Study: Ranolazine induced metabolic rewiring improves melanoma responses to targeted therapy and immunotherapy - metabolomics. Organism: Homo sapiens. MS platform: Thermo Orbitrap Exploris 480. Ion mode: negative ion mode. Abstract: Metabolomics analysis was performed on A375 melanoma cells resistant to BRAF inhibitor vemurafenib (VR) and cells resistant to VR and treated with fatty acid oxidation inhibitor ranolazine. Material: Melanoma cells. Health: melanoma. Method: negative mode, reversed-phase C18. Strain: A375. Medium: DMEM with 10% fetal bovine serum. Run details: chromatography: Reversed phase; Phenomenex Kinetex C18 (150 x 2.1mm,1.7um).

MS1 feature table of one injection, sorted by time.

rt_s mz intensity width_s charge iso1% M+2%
285 127.040 7.7e4 2 - - -
285 121.030 2.4e5 8 - - -
285 117.929 1.7e5 15 - - -
285 87.045 1.2e5 39 - - -
286 115.040 2.3e5 2 - - -
286 74.025 3.4e5 4 1 3 -
287 143.108 1.9e5 2 - - -
287 87.009 2.1e5 5 - - -
287 86.025 2.3e5 14 - - -
287 97.041 1.8e5 1 - - -
287 127.040 8.2e4 3 - - -
288 121.030 2.6e5 2 - - -
288 94.981 2.9e5 2 - - -
288 143.108 1.9e5 2 - - -
288 157.087 1.6e5 7 - - -
289 129.056 2.2e5 18 - - -
289 134.895 1.9e5 5 - - -
289 74.025 3.2e5 1 - - -
289 97.041 2.1e5 3 - - -
289 87.009 2.1e5 2 - - -
289 91.030 6.4e4 1 - - -
289 98.025 2.8e5 1 - - -
290 74.025 3.5e5 6 - - -
290 143.108 2.0e5 1 - - -
291 134.895 2.6e5 2 - - -
291 121.030 2.4e5 2 - - -
291 87.009 2.1e5 4 - - -
291 75.009 4.3e5 12 - - -
291 98.025 2.9e5 3 - - -
291 113.036 1.5e5 26 - - -
291 87.045 1.1e5 4 - - -
292 143.108 1.9e5 2 - - -
293 134.895 2.3e5 3 - - -
293 121.030 2.3e5 3 - - -
293 75.009 3.8e5 3 - - -
294 85.004 1.5e5 29 - - -
294 96.960 1.1e5 4 - - -
294 97.041 1.9e5 3 - - -
294 96.970 2.3e5 1 - - -
295 113.024 8.3e4 2 - - -
295 85.004 1.4e5 5 - - -
296 121.030 2.3e5 2 - - -
296 87.045 1.2e5 4 - - -
296 97.041 1.9e5 2 - - -
296 127.040 8.0e4 3 - - -
296 117.929 1.5e5 4 - - -
297 97.041 2.0e5 4 - - -
298 74.025 3.5e5 3 - - -
299 75.009 4.2e5 4 - - -
300 86.025 2.3e5 4 - - -
